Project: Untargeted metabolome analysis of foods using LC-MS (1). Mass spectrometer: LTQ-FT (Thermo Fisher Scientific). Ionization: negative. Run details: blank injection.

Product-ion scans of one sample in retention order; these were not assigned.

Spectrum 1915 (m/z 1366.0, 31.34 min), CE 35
  1206.1:100

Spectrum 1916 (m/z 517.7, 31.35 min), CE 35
  499.6:100
  471.5:67
  473.4:34
  445.1:26
  494.6:24
  455.8:17
  388.4:16
  215.1:16
  453.2:14
  500.9:12
  430.3:11
  495.9:10
  371.3:9
  488.1:8
  508.8:7
  500.3:4

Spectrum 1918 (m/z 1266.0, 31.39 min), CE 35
  1106.1:100
  1257.7:20
  1239.2:19
  1222.4:14
  1218.7:13
  1005.8:11

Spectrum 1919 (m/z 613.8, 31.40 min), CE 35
  568.0:100
  605.8:77
  586.9:55
  590.4:45
  595.1:35
  592.5:30
  596.7:29
  571.7:25
  476.8:17
  546.2:15
  523.8:13
  577.2:9
  525.9:7
  329.1:7
  462.0:4

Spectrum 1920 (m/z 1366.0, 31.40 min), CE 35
  1105.8:100
  1206.0:97

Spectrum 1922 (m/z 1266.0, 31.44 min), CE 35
  1106.0:100
  1237.4:16
  1203.6:7

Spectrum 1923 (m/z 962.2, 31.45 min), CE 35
  939.4:100
  955.6:44
  905.7:36
  916.9:15
  931.3:13

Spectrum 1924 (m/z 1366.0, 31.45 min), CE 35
  1303.8:100
  603.5:69

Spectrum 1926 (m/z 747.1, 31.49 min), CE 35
  746.8:100
  701.7:68
  631.6:37
  744.4:36
  700.6:34
  683.0:33
  726.5:16

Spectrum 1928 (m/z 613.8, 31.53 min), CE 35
  596.0:100
  523.3:66
  569.8:58
  552.5:34
  385.9:28
  526.1:14
  466.5:14
  484.2:14
  337.0:13
  595.1:11
  567.9:9

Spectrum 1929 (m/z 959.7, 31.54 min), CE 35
  959.7:100
  931.4:9
  913.0:8
  890.3:7
  625.0:6

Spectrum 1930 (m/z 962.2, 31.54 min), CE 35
  915.6:100
  944.8:86
  939.4:57
  896.5:54
  903.4:40
  899.7:24
  914.7:14

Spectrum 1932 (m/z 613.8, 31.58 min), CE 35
  567.6:100
  614.0:83
  604.9:63
  465.3:58
  545.9:15
  587.9:14
  595.9:11

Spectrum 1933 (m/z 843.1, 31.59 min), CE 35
  796.3:100
  780.6:96
  818.6:53
  824.7:40
  748.9:32
  802.7:21

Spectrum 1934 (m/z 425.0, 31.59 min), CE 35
  380.9:100
  379.1:88
  356.9:69
  414.4:43
  415.3:26
  378.3:26
  207.3:25
  365.2:23
  407.3:23
  374.3:21
  332.1:19
  334.8:14
  350.7:13
  216.7:11

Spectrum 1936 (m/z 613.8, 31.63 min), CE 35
  597.0:100
  590.3:88
  595.8:85
  568.4:68
  583.8:58
  613.6:39
  548.9:32
  550.9:25
  604.8:25
  298.9:24
  567.3:23
  559.3:21
  523.8:15
  213.0:14
  444.6:7

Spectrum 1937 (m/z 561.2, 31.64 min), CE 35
  542.9:100
  532.9:49
  517.8:34
  524.7:32
  514.9:31
  498.7:20
  551.9:17
  514.0:15
  528.9:13
  516.3:13
  487.2:12
  427.2:11
  492.6:9

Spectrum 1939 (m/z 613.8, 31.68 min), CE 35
  604.5:100
  591.6:98
  546.0:93
  434.4:76
  584.5:74
  567.7:65
  566.5:65
  569.9:59
  590.4:57
  204.9:33
  525.5:27
  549.2:23
  493.0:19
  598.6:16

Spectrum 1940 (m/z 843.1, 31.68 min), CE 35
  778.2:100
  823.9:54
  800.1:47
  644.4:44
  785.0:39
  738.8:33
  806.3:33
  780.3:18
  662.5:18
  740.7:14
  825.0:12
  798.8:12

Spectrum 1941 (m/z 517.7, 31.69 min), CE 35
  501.0:100
  326.9:99
  508.9:81
  517.9:75
  387.0:59
  261.1:44
  494.9:40
  499.1:38
  473.8:29
  471.2:25

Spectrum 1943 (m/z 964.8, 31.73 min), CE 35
  943.7:100
  732.3:41
  896.4:32
  803.9:30
  928.7:28
  918.6:16
  942.1:13
  900.6:12

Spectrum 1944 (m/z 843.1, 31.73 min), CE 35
  824.7:100
  754.7:41
  796.9:41
  758.5:36
  590.7:32
  827.0:20
  806.7:20

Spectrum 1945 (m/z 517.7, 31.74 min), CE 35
  499.3:100
  500.1:24
  429.6:24
  471.4:23
  489.7:23
  500.7:19
  456.0:14
  427.9:11
  332.2:11
  508.3:7

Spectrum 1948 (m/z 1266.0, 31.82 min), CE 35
  1106.1:100
  1006.0:23
  1190.4:5
  470.0:3

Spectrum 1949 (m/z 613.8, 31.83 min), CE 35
  604.7:100
  567.7:74
  595.8:66
  591.3:50
  570.8:48
  523.9:34
  583.1:33
  586.3:31
  526.1:28
  595.1:24
  567.0:21
  548.7:15

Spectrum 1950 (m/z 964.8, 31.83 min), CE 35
  934.1:100
  918.6:69
  905.2:45
  950.5:45
  946.5:32
  921.5:20

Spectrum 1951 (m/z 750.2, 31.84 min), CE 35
  704.0:100
  727.3:66
  720.1:63
  703.1:53
  704.8:38
  572.3:19
  731.0:13
  622.8:11

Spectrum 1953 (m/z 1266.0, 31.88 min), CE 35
  1105.9:100
  1006.0:15
  1247.2:3

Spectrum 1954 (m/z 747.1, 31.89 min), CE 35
  728.8:100
  618.5:57
  660.5:38
  703.2:34
  729.9:29
  710.8:16

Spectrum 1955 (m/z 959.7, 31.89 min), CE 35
  896.6:100
  939.6:51
  913.8:44
  924.1:39
  915.1:33
  813.9:28
